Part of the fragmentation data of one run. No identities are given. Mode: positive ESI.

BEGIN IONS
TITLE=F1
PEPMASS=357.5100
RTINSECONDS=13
97.0294 34
127.0387 15
145.0179 18
161.0307 19
162.0311 14
167.0193 13
169.0357 14
170.0360 18
171.0342 16
174.0414 13
175.0442 19
184.0487 13
185.0302 28
187.0279 19
187.0437 21
188.0528 15
189.0418 15
199.0282 23
205.0393 28
245.0528 36
246.0570 24
247.0481 100
259.0520 13
263.0622 14
264.0664 20
265.0606 60
306.0712 14
307.0766 15
END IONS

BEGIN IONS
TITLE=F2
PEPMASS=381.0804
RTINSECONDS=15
138.0742 3
144.0657 3
161.0353 4
185.0317 4
187.0427 3
381.0784 100
END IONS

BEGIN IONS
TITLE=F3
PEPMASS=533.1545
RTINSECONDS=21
97.0255 3
127.0374 3
152.0216 2
161.0252 2
170.0327 3
173.0268 2
182.0335 15
191.0394 36
200.0442 17
201.0096 2
227.0522 3
242.0505 2
261.0266 8
263.0594 27
272.0646 42
279.0388 8
281.0701 22
321.0508 13
332.0879 5
344.0887 8
353.0904 42
354.0910 6
362.0968 100
363.0616 4
363.1014 5
381.0651 5
405.0700 2
423.0764 2
END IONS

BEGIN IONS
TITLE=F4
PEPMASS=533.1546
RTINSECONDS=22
152.0264 2
170.0322 3
173.0267 3
182.0335 13
191.0388 37
200.0439 19
242.0578 4
251.0601 4
254.0544 2
261.0289 14
263.0598 25
264.0672 2
272.0652 38
273.0682 3
279.0385 13
281.0708 24
321.0497 17
323.0782 4
332.0881 4
344.0868 13
353.0922 45
354.0938 3
362.0967 100
363.0616 5
363.1008 10
381.0688 5
END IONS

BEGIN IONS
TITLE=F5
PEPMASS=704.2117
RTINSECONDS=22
145.0486 4
163.0594 11
272.0663 2
325.1125 5
353.0913 4
362.0970 28
363.0990 3
365.1052 100
366.1103 6
END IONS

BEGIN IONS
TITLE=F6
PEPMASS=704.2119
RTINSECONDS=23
145.0503 4
163.0602 11
272.0649 3
325.1135 4
353.0926 5
362.0971 29
363.0996 2
365.1057 100
366.1087 6
END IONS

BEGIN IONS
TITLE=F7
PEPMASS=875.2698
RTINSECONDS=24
353.0946 3
362.0973 100
363.0997 9
533.1552 12
533.6592 6
END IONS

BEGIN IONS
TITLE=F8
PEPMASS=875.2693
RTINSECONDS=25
353.0904 6
362.0971 100
363.1003 9
364.0943 2
533.1556 12
533.6523 6
END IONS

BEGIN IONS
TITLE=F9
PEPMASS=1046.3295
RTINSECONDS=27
163.0600 4
325.1137 7
343.1241 4
360.1509 3
362.0967 100
363.0975 7
365.1066 15
533.1534 34
533.6570 10
534.1622 4
END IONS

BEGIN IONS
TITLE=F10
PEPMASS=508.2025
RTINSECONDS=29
103.0535 3
120.0798 100
121.0864 8
131.0479 3
145.0486 2
149.0580 4
163.0623 4
166.0859 68
261.0304 3
365.1028 10
END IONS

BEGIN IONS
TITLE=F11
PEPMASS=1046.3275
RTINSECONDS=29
163.0593 4
325.1142 5
343.1236 6
360.1499 3
362.0972 100
363.1005 8
365.1041 17
533.1571 35
533.6560 14
534.1548 6
535.1524 2
END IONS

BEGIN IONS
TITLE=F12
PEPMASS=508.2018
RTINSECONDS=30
91.0389 4
103.0536 4
120.0802 100
121.0810 3
127.0416 2
131.0521 4
146.0534 2
149.0591 10
166.0853 44
167.0883 8
261.0344 3
362.1269 2
365.1042 25
366.1205 3
END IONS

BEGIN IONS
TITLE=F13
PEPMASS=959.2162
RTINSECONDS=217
86.0963 5
143.1191 3
161.0923 2
171.1150 3
183.1492 27
184.1553 3
185.1616 2
189.1236 4
211.1438 24
212.1454 6
252.1335 4
286.1778 100
287.1788 14
288.1783 3
385.2528 4
386.2583 2
707.8516 2
721.9916 3
722.3588 2
729.3403 3
780.9503 3
827.6818 3
858.3953 4
858.9046 5
859.1565 4
859.4033 3
887.9197 4
912.6910 2
END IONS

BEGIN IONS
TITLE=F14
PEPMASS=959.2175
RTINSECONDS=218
171.1115 5
183.1494 59
185.1616 6
189.1257 8
211.1440 18
212.1512 8
216.1687 5
286.1766 100
287.1818 42
347.1237 5
385.2449 7
470.1126 5
500.3051 6
591.8919 5
623.7750 5
629.3393 6
634.2954 6
729.3409 8
765.6577 6
771.3505 5
788.1240 7
809.4127 6
821.1179 7
821.6245 5
858.3907 6
858.6644 9
888.4232 9
907.9086 5
END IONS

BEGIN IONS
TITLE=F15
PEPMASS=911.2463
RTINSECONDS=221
129.1051 5
154.0993 6
171.0780 7
183.1486 23
184.1476 9
190.1283 7
201.0926 5
211.1459 20
211.1821 5
233.1674 12
234.1721 6
261.1613 7
286.1759 100
287.1779 14
348.1569 12
372.2325 5
385.2335 5
400.1593 5
472.2513 5
542.2274 5
668.8004 5
754.5613 5
773.9734 8
774.3445 6
783.8785 5
808.4088 5
811.7226 5
879.4362 7
END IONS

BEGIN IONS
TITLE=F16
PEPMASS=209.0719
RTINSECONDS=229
123.0091 3
149.0574 6
155.0377 7
165.0042 3
173.0514 19
174.0475 3
189.0152 3
191.0589 42
192.0625 6
209.0695 100
END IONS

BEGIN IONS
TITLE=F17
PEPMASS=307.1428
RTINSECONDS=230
131.0046 3
137.0299 2
155.0366 4
163.0257 3
167.0196 4
173.0463 8
176.9987 2
191.0593 33
191.1313 3
192.0637 3
209.0699 100
210.0711 10
227.0802 6
234.8655 2
247.0864 2
307.1395 5
END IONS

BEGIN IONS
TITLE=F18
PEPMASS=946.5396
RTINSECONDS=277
110.0706 41
136.0748 28
169.1328 35
183.1491 100
185.1642 83
197.1282 43
205.1181 29
211.1462 73
213.1586 55
214.1563 24
226.1202 53
243.1081 28
252.1069 24
280.1670 29
310.2116 64
332.1937 26
354.1754 83
396.2217 24
448.2299 32
453.2440 84
552.3124 75
553.3181 26
663.3811 36
729.4107 25
762.4459 27
862.4781 38
863.4848 24
875.5347 23
END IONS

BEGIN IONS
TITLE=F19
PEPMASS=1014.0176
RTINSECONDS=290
115.0857 17
183.1494 47
211.1445 46
212.1415 19
226.1181 100
226.1541 22
227.1201 20
227.1753 29
280.1614 22
282.1822 17
298.1793 20
309.1564 19
323.1758 36
325.1876 23
327.1656 29
354.1765 48
355.2340 41
396.2293 21
408.2614 17
436.2524 47
448.2266 22
453.2480 25
511.2846 36
572.3345 18
624.3687 41
697.3616 28
697.4083 17
862.4746 19
END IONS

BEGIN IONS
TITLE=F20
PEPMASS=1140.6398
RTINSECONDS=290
115.0882 17
169.1320 19
183.1489 30
198.1272 14
211.1418 19
226.1196 100
280.1676 14
309.1556 23
323.1717 23
327.1671 24
354.1803 29
355.2344 31
396.2287 15
408.2279 15
422.2259 14
426.2348 22
436.2504 30
448.2247 22
511.2851 38
572.8271 17
624.3651 36
696.4074 18
697.3656 14
812.4498 14
862.4695 14
905.5000 15
1051.5918 34
1052.5892 24
END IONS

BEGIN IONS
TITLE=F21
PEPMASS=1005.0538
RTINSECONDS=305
115.0881 14
169.0976 14
183.1494 72
197.1283 15
198.1232 12
211.1434 39
226.1191 100
226.1523 24
227.1050 13
233.1264 12
252.1242 11
257.1280 15
261.1218 13
309.1479 13
323.1657 23
327.1635 16
340.1711 13
354.1771 22
367.2336 12
410.2390 15
453.2436 16
466.2380 12
507.2206 17
511.2885 15
598.3016 14
624.3721 14
677.3966 11
862.4706 13
END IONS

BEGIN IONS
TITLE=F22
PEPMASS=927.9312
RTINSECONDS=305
110.0714 24
115.0832 21
136.0744 18
183.1479 43
197.1280 22
198.1217 33
211.1422 50
226.1173 100
226.1522 24
245.1301 30
261.1220 28
268.1659 18
318.1400 18
324.2256 29
327.1621 26
340.1655 21
354.1758 26
408.2197 18
436.2453 16
437.2611 20
448.2249 17
453.2403 24
507.2182 21
511.2918 17
624.3631 26
629.3323 20
676.4335 17
697.3727 18
END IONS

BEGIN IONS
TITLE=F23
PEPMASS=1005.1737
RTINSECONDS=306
110.0731 25
136.0753 13
169.1348 13
183.1528 44
198.1227 31
211.1462 33
226.1191 100
226.1656 17
227.1225 19
233.1283 16
245.1312 17
286.1815 14
309.1536 13
323.1716 18
325.1853 16
341.1821 16
354.1827 25
410.2391 17
453.2445 17
473.2346 15
487.2781 13
511.2888 17
578.2944 19
598.3347 14
600.2677 17
624.3640 27
697.3674 14
889.5423 15
END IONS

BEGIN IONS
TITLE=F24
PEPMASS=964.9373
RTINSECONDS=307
110.0711 14
120.0791 19
136.0755 31
169.0995 19
183.1469 30
198.1244 19
205.1191 19
211.1449 51
212.1467 14
217.1333 17
226.1193 100
227.1239 14
230.1120 15
323.1689 24
340.1918 15
342.1810 15
367.2289 15
408.2612 13
410.2461 14
437.2167 13
453.2452 28
511.2931 16
566.3287 15
578.2908 16
624.3723 16
663.4286 14
776.4700 14
917.4424 16
END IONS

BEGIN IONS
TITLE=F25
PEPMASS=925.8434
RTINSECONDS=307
110.0700 18
120.0817 18
136.0774 20
169.1309 18
183.1100 16
183.1494 85
211.1430 62
212.1437 20
217.1374 18
226.1198 100
227.1192 20
286.1725 18
323.1736 33
339.2003 23
354.1777 20
355.1796 19
367.2338 25
410.2367 30
436.2504 31
444.2316 21
453.2464 27
478.2725 16
507.2195 23
511.2842 18
624.3660 19
626.3813 20
640.3737 25
641.3550 16
END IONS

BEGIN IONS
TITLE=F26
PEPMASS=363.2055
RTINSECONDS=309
183.0699 8
201.0815 6
219.0903 19
220.0935 3
237.1010 100
238.1038 11
239.1083 3
255.1104 8
363.2061 4
END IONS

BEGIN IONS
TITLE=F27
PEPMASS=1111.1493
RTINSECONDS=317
136.0749 18
169.1306 18
183.1490 36
211.1443 27
217.1298 14
226.1176 100
227.1225 12
268.1652 21
282.1832 18
294.1805 14
323.1746 20
327.1732 16
340.1615 15
354.1771 17
367.2308 25
410.2380 20
436.2520 31
437.2590 15
453.2426 22
470.2504 12
471.2496 14
473.2454 17
480.3289 12
511.2934 26
578.3121 13
636.3114 14
776.4559 19
873.5590 12
END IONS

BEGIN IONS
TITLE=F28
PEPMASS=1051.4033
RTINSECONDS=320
159.0912 19
169.0951 16
169.1353 21
183.1507 60
184.1522 12
197.1275 15
198.1258 17
211.1450 39
226.1172 100
227.1173 16
268.1651 22
282.1860 18
323.1723 17
327.1629 13
339.2031 12
354.1761 21
356.1938 12
367.2365 19
436.2600 24
438.3092 19
480.3211 13
507.2296 14
552.3130 12
566.3293 13
862.4794 18
889.5354 11
911.5024 17
912.4910 11
END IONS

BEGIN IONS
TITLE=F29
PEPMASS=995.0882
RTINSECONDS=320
136.0801 20
169.1349 23
183.1538 39
197.1284 23
198.1250 21
207.1164 20
211.1477 39
217.1372 15
226.1206 100
226.1548 13
233.1270 19
268.1691 19
270.1814 14
282.1806 18
309.1543 16
310.2135 13
323.1726 40
336.1674 14
354.1770 15
367.2338 13
410.2399 29
436.2543 32
437.2582 15
511.2896 20
624.3662 31
677.3975 14
776.4680 13
812.4350 13
END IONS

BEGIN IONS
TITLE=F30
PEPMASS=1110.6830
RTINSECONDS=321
101.0721 12
169.1345 16
183.1508 25
200.1444 15
211.1458 21
226.1196 100
227.1219 21
233.1301 16
257.1259 13
282.1815 24
323.1734 25
324.2280 13
340.2080 11
354.1800 17
363.1704 13
367.2343 12
410.2404 20
436.2544 27
453.2434 25
465.2243 13
511.2842 14
566.3218 14
578.3016 15
624.3734 15
905.4800 12
911.5069 19
946.5512 12
1060.6241 11
END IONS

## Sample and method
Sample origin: Homo sapiens
MS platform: maXis
Study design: Untargeted LC-MS/MS metabolomics of human breast milk samples from healthy donors, extracted with methanol-water and run in plates alongside solvent blanks. The deposit is a sample collection without an intervention or group comparison.
Method: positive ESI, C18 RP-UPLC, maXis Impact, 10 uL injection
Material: breast milk
Extract: methanol-water (4:1)
Clinical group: healthy
MassIVE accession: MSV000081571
